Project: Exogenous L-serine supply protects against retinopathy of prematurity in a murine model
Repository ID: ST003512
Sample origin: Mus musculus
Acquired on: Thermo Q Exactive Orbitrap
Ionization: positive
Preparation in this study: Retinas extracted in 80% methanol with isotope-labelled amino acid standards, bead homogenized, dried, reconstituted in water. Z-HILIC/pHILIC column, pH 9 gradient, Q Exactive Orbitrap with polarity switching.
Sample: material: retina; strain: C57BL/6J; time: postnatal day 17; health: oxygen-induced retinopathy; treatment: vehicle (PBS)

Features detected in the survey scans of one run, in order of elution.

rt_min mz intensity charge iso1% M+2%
7.03 88.4583 3.7e4 - - -
7.05 232.0910 1.2e5 - - -
7.05 435.1356 3.7e4 - - -
7.05 158.9918 3.7e4 - - -
7.05 100.6460 3.6e4 - - -
7.05 120.0475 3.3e4 - - -
7.07 114.0447 1.3e5 - - -
7.07 162.0755 7.5e4 - - -
7.07 159.0633 6.1e4 - - -
7.07 404.1419 3.4e4 - - -
7.07 69.8927 3.4e4 - - -
7.07 462.1523 3.0e4 - - -
7.07 905.8185 2.9e4 - - -
7.07 136.6056 2.6e4 - - -
7.10 115.0633 1.6e5 - - -
7.10 181.0091 7.3e4 - - -
7.10 144.1016 7.2e4 - - -
7.10 84.6770 5.1e4 - - -
7.10 78.3574 4.9e4 - - -
7.10 176.0044 4.0e4 - - -
7.10 115.5368 3.6e4 - - -
7.10 353.8336 3.4e4 - - -
7.10 148.0601 2.9e4 - - -
7.10 214.0637 2.9e4 - - -
7.10 187.1516 2.8e4 - - -
7.10 157.2584 2.8e4 - - -
7.12 239.9931 2.3e5 - - -
7.12 94.0403 1.7e5 - - -
7.12 86.0605 1.2e5 - - -
7.12 146.0807 1.0e5 - - -
7.12 240.1082 8.9e4 - - -
7.12 173.0803 8.2e4 - - -
7.12 176.9991 7.3e4 - - -
7.12 335.0050 5.4e4 - - -
7.12 88.4583 4.8e4 - - -
7.12 123.0842 4.6e4 - - -
7.12 328.9257 4.0e4 - - -
7.12 133.9966 3.9e4 - - -
7.12 337.0031 3.9e4 - - -
7.12 115.5375 3.7e4 - - -
7.12 330.9238 3.7e4 - - -
7.12 138.0293 3.5e4 - - -
7.12 69.8670 2.5e4 - - -
7.12 226.4538 2.4e4 - - -
7.14 232.0882 1.3e5 - - -
7.14 160.0242 6.8e4 - - -
7.14 120.0192 6.0e4 - - -
7.14 137.4926 6.0e4 - - -
7.14 136.6003 5.9e4 - - -
7.14 158.9905 5.0e4 - - -
7.16 232.2163 1.1e5 - - -
7.16 241.9912 8.8e4 - - -
7.16 132.9645 4.4e4 - - -
7.16 190.0604 3.4e4 - - -
7.16 629.0443 2.9e4 - - -
7.16 631.8025 2.3e4 - - -
7.18 114.0881 1.8e5 - - -
7.18 215.1382 6.2e4 - - -
7.18 136.0373 4.5e4 - - -
7.18 78.3579 3.9e4 - - -
7.18 296.0625 3.8e4 - - -
7.18 100.6461 3.5e4 - - -
7.18 72.0449 3.5e4 - - -
7.18 69.8934 3.2e4 - - -
7.18 353.8378 3.0e4 - - -
7.18 84.0812 2.8e4 - - -
7.18 89.1077 2.7e4 - - -
7.18 279.5752 2.5e4 - - -
7.18 69.8943 2.5e4 - - -
7.18 91.2048 2.2e4 - - -
7.20 574.7602 3.5e4 - - -
7.20 78.3586 3.0e4 - - -
7.20 827.6476 2.8e4 - - -
7.20 78.3269 2.4e4 - - -
7.20 88.4598 2.3e4 - - -
7.23 120.1042 2.5e5 - - -
7.23 166.1240 2.1e5 - - -
7.23 123.0842 5.5e4 - - -
7.23 84.6786 5.2e4 - - -
7.23 137.0767 4.5e4 - - -
7.23 212.1022 2.6e4 - - -
7.23 170.0641 2.5e4 - - -
7.23 806.5656 2.5e4 - - -
7.23 256.1169 2.5e4 - - -
7.23 303.1211 2.5e4 - - -
7.23 684.0163 2.3e4 - - -
7.23 279.5726 2.2e4 - - -
7.25 114.0551 1.8e5 - - -
7.25 132.0653 1.4e5 - - -
7.25 326.1447 1.3e5 - - -
7.25 250.9868 5.6e4 - - -
7.25 311.1475 3.9e4 - - -
7.25 170.9693 3.8e4 - - -
7.25 78.3572 3.5e4 - - -
7.25 238.0702 2.8e4 - - -
7.25 69.8930 2.7e4 - - -
7.25 130.1108 2.7e4 - - -
7.25 89.0601 2.6e4 - - -
7.25 194.1533 2.5e4 - - -
7.28 144.0804 1.9e5 1 10 -
7.28 244.0626 1.1e5 - - -
7.28 176.1547 6.5e4 - - -
7.28 262.1097 5.6e4 - - -
7.28 88.4589 4.0e4 - - -
7.28 100.6470 3.2e4 - - -
7.28 193.0635 3.2e4 - - -
7.28 157.2601 3.1e4 - - -
7.28 113.0598 2.7e4 - - -
7.30 158.0807 1.4e5 - - -
7.30 167.0830 8.8e4 - - -
7.30 77.0386 3.9e4 - - -
7.30 88.1125 3.5e4 - - -
7.30 164.0370 3.1e4 - - -
7.30 133.9953 2.8e4 - - -
7.30 92.0579 2.6e4 - - -
7.30 269.0334 2.6e4 - - -
7.30 333.1467 2.4e4 - - -
7.30 199.1157 2.4e4 - - -
7.30 140.0815 2.3e4 - - -
7.30 108.0526 2.3e4 - - -
7.32 210.0493 1.1e5 - - -
7.32 224.0941 1.0e5 - - -
7.32 176.1560 7.7e4 - - -
7.32 119.0730 7.3e4 - - -
7.32 194.1029 5.0e4 - - -
7.32 103.0358 3.6e4 - - -
7.32 239.1016 3.5e4 - - -
7.32 84.6778 3.5e4 - - -
7.32 221.8337 2.9e4 - - -
7.32 77.0389 2.7e4 - - -
7.32 245.0587 2.5e4 - - -
7.32 105.0449 2.4e4 - - -
7.32 347.2415 2.4e4 - - -
7.32 206.0473 2.3e4 - - -
7.32 327.1481 2.2e4 - - -
7.34 93.0702 9.7e4 - - -
7.34 144.9500 4.6e4 - - -
7.34 145.0139 4.0e4 - - -
7.34 127.0978 3.3e4 - - -
7.34 128.1074 3.1e4 - - -
7.34 121.0597 3.0e4 - - -
7.34 734.5670 2.9e4 - - -
7.34 78.3578 2.6e4 - - -
7.34 165.4920 2.5e4 - - -
7.36 107.0493 2.5e5 - - -
7.36 102.0467 9.5e4 - - -
7.36 152.1071 5.8e4 - - -
7.36 123.0844 4.9e4 - - -
7.36 121.0647 4.6e4 - - -
7.36 198.0946 3.0e4 - - -
7.36 85.0401 2.8e4 - - -
7.38 121.0778 1.1e5 - - -
7.38 188.0674 1.1e5 - - -
7.38 206.1014 9.6e4 - - -
7.38 140.0790 8.5e4 - - -
7.38 190.0855 8.3e4 1 14 -
7.38 158.0895 8.0e4 - - -
7.38 110.0779 7.1e4 - - -
7.38 114.0726 5.6e4 - - -
7.38 105.0701 5.6e4 - - -
7.38 98.0780 5.5e4 - - -
7.38 157.1695 3.2e4 - - -
7.38 307.0264 2.9e4 - - -
7.38 322.8462 2.5e4 - - -
7.38 369.1109 2.2e4 - - -
7.40 147.0104 1.2e5 - - -
7.40 176.0710 8.0e4 - - -
7.40 141.1383 3.5e4 - - -
7.40 84.6783 3.0e4 - - -
7.40 95.0494 2.2e4 - - -
7.42 202.0701 4.8e4 - - -
7.42 220.0765 3.5e4 - - -
7.42 201.0862 2.9e4 - - -
7.44 119.0730 4.4e4 - - -
7.44 192.0681 3.5e4 - - -
7.46 184.0598 1.4e5 1 13 -
7.46 120.0562 1.0e5 - - -
7.46 349.0733 4.5e4 - - -
7.46 145.0130 4.3e4 - - -
7.48 171.0758 8.3e4 - - -
7.48 239.0003 7.5e4 - - -
7.48 130.9663 7.1e4 - - -
7.48 257.0524 6.1e4 - - -
7.48 281.0473 5.9e4 - - -
7.48 123.9643 5.1e4 - - -
7.48 328.0950 4.8e4 - - -
7.48 413.1403 4.6e4 - - -
7.48 137.0804 3.1e4 - - -
7.48 263.0368 2.4e4 - - -
7.48 200.0480 2.3e4 - - -
7.50 229.0495 1.2e5 - - -
7.50 76.0398 3.8e4 - - -
7.50 181.0522 3.7e4 - - -
7.50 177.0569 2.7e4 - - -
7.53 120.0112 1.9e5 - - -
7.53 235.0600 5.6e4 - - -
7.53 234.0785 3.5e4 - - -
7.53 217.0495 2.3e4 - - -
7.55 159.0467 4.2e4 - - -
7.55 145.9788 3.1e4 - - -
7.55 113.0476 2.9e4 - - -
7.55 191.0540 2.3e4 - - -
7.57 137.0156 1.2e5 - - -
7.57 427.1071 6.6e4 - - -
7.57 388.1338 5.9e4 - - -
7.57 194.0474 5.3e4 - - -
7.57 97.9916 4.3e4 - - -
7.57 176.0369 3.7e4 - - -
7.57 144.9508 3.2e4 - - -
7.59 308.0460 1.1e5 - - -
7.59 160.1326 6.7e4 - - -
7.59 509.1587 6.1e4 - - -
7.59 145.0137 3.9e4 - - -
7.59 313.0508 3.1e4 - - -
7.62 575.1236 1.7e5 1 28 -
7.62 309.0410 7.6e4 - - -
7.62 297.1433 6.8e4 1 20 -
7.62 136.0635 5.3e4 - - -
7.62 434.1659 4.2e4 - - -
7.62 190.0815 3.9e4 - - -
7.62 78.3573 2.8e4 - - -
7.62 221.0913 2.2e4 - - -
7.64 103.0756 2.7e4 - - -
7.66 496.1772 1.7e5 1 22 -
7.66 599.0893 7.9e4 - - -
7.66 382.1457 4.4e4 - - -
7.66 601.0877 3.3e4 - - -
7.66 567.1354 3.1e4 - - -
7.68 155.1537 1.2e5 - - -
7.68 136.0371 3.4e4 - - -
7.68 166.0969 3.0e4 - - -
7.68 357.1867 2.6e4 - - -
7.70 137.1325 4.7e4 - - -
7.70 127.0725 4.7e4 - - -
7.70 138.0191 4.4e4 - - -
7.70 136.9588 2.7e4 - - -
7.72 174.0754 2.3e4 - - -
7.72 574.7415 2.2e4 - - -
7.72 540.1756 2.2e4 - - -
7.74 102.0664 5.5e4 - - -
7.77 269.1651 7.0e4 - - -
7.77 88.4587 3.2e4 - - -
7.77 69.8931 2.8e4 - - -
7.77 78.3270 2.3e4 - - -
7.79 114.0663 1.0e5 - - -
7.79 126.0662 6.9e4 - - -
7.79 136.6002 4.8e4 - - -
7.79 137.4925 4.5e4 - - -
7.79 258.1077 2.5e4 - - -
7.81 390.1607 2.1e5 1 20 -
7.81 94.0403 1.5e5 - - -
7.81 120.0192 4.9e4 - - -
7.81 401.1293 4.0e4 - - -
7.81 436.1483 2.9e4 - - -
7.81 209.0913 2.7e4 - - -
7.81 133.9968 2.5e4 - - -
7.81 457.2030 2.5e4 - - -
7.81 492.1743 2.4e4 - - -
7.83 129.1046 1.3e5 - - -
7.83 372.1501 5.1e4 - - -
7.83 115.0754 3.1e4 - - -
7.83 271.1390 2.5e4 - - -
7.83 279.0457 2.3e4 - - -
7.85 186.0866 2.3e5 1 9 -
7.85 190.1067 1.9e5 - - -
7.85 174.1483 1.5e5 1 15 -
7.85 78.3574 3.7e4 - - -
7.85 284.0982 3.7e4 - - -
7.85 84.6778 3.3e4 - - -
7.85 136.6054 3.0e4 - - -
7.85 221.8405 2.8e4 - - -
7.85 137.4871 2.5e4 - - -
7.85 574.7668 2.2e4 - - -
7.87 314.1447 1.7e5 1 14 -
7.87 270.0843 1.3e5 - - -
7.87 372.0353 6.7e4 - - -
7.87 114.0550 5.0e4 - - -
7.87 374.0335 2.6e4 - - -
7.87 69.8930 2.3e4 - - -
7.89 561.1553 4.9e4 - - -
7.89 400.1816 4.9e4 - - -
7.89 233.1124 3.1e4 - - -
7.89 78.3578 2.9e4 - - -
7.89 88.4580 2.5e4 - - -
7.92 148.0600 7.9e4 - - -
7.92 83.0609 6.6e4 - - -
7.92 145.0131 3.7e4 - - -
7.94 190.0896 7.3e4 - - -
7.94 206.1016 4.6e4 - - -
7.94 479.1484 4.4e4 - - -
7.94 192.0495 4.3e4 - - -
7.94 171.0758 4.3e4 - - -
7.96 292.0661 2.8e4 - - -
7.96 255.1442 2.3e4 - - -
7.99 95.0607 1.9e5 - - -
7.99 132.1298 1.6e5 - - -
7.99 103.9554 1.2e5 - - -
7.99 144.9501 4.0e4 - - -
7.99 313.0508 3.4e4 - - -
8.01 86.0823 9.4e4 - - -
8.05 138.1153 1.9e5 - - -
8.05 194.0474 9.9e4 - - -
8.05 230.1379 8.5e4 1 10 -
8.05 106.0501 5.5e4 - - -
8.07 201.0862 8.8e4 - - -
8.07 133.0988 7.3e4 - - -
8.07 210.0785 4.3e4 - - -
8.09 132.1285 1.6e5 - - -
8.09 217.0676 8.9e4 - - -
8.09 86.1110 8.6e4 - - -
8.09 91.1073 7.4e4 - - -
8.09 153.0402 6.0e4 - - -
8.09 87.0939 3.6e4 - - -
8.09 92.1263 2.5e4 - - -
8.11 211.0681 2.0e5 1 6 -
8.11 172.0598 2.0e5 1 8 -
8.11 137.0752 1.6e5 - - -
8.11 129.0658 7.4e4 - - -
8.11 176.0652 4.6e4 - - -
8.11 139.0895 3.7e4 - - -
8.14 205.0812 4.0e4 - - -
8.14 145.0127 3.8e4 - - -
8.14 70.0657 3.6e4 - - -
8.14 227.0629 3.1e4 - - -
8.16 115.0867 1.7e5 - - -
8.16 103.9554 1.2e5 - - -
8.16 269.1234 5.4e4 - - -
8.16 274.1638 5.0e4 - - -
8.18 120.0111 1.6e5 - - -
8.18 137.0747 1.4e5 - - -
8.18 130.9664 6.3e4 - - -
8.18 147.0759 2.8e4 - - -
8.20 239.0004 5.5e4 - - -
8.22 112.9999 2.2e5 - - -
8.22 229.0495 9.3e4 - - -
8.22 187.0360 9.1e4 - - -
8.22 209.0177 6.1e4 - - -
8.22 218.1948 6.0e4 - - -
8.22 281.0474 4.3e4 - - -
8.22 132.9645 3.7e4 - - -
8.22 148.0964 3.3e4 - - -
8.22 349.0734 2.6e4 - - -
8.25 103.9554 1.5e5 - - -
8.25 120.0475 2.4e4 - - -
8.25 322.8464 2.2e4 - - -
8.27 137.0169 1.0e5 - - -
8.27 149.0230 6.5e4 - - -
8.27 144.1016 5.5e4 - - -
8.27 123.9643 5.2e4 - - -
8.27 219.1351 5.0e4 - - -
8.27 318.1900 4.1e4 - - -
8.27 139.1226 3.4e4 - - -
8.27 159.0647 3.1e4 - - -
8.27 324.8446 2.8e4 - - -
8.27 269.1061 2.3e4 - - -
8.29 295.1278 2.6e5 1 15 -
8.29 237.9103 1.1e5 - - -
8.29 188.1179 7.3e4 - - -
8.29 338.3405 5.0e4 - - -
8.29 786.1618 4.1e4 - - -
8.29 205.1510 4.1e4 - - -
8.29 139.0175 4.0e4 - - -
8.29 231.1694 3.9e4 - - -
8.29 234.9174 3.3e4 - - -
8.29 190.0501 2.9e4 - - -
8.31 198.0866 2.5e5 1 9 -
8.31 190.1067 1.7e5 - - -
8.31 218.0801 1.0e5 1 11 -
8.31 117.0573 7.7e4 - - -
8.31 430.1559 7.6e4 1 23 -
8.31 110.0714 7.5e4 - - -
8.31 317.1096 3.3e4 - - -
8.31 194.8854 3.0e4 - - -
8.34 143.0726 9.1e4 - - -
8.34 249.0600 7.8e4 - - -
8.34 188.1273 5.4e4 - - -
8.34 206.0392 5.3e4 - - -
8.37 157.0757 4.0e4 - - -
8.37 240.0525 3.9e4 - - -
8.39 261.1435 1.3e5 - - -
8.39 130.0649 1.2e5 - - -
8.39 409.1856 1.1e5 1 25 -
8.39 91.0546 1.1e5 - - -
8.39 142.0649 1.1e5 - - -
8.39 117.0573 9.0e4 - - -
8.39 115.0543 8.0e4 - - -
8.39 84.0586 6.0e4 - - -
8.39 245.1486 5.8e4 - - -
8.39 206.0938 5.5e4 - - -
8.39 238.0733 4.8e4 - - -
8.39 283.0734 4.5e4 - - -
8.39 116.0930 2.7e4 - - -
8.41 243.0521 1.3e5 1 15 -
8.41 98.0603 3.8e4 - - -
8.41 117.0699 2.5e4 - - -
8.41 240.0946 2.3e4 - - -
8.43 184.0575 1.9e5 - - -
8.43 188.0229 1.4e5 1 10 -
8.43 205.0428 7.9e4 - - -
8.43 160.0752 6.4e4 - - -
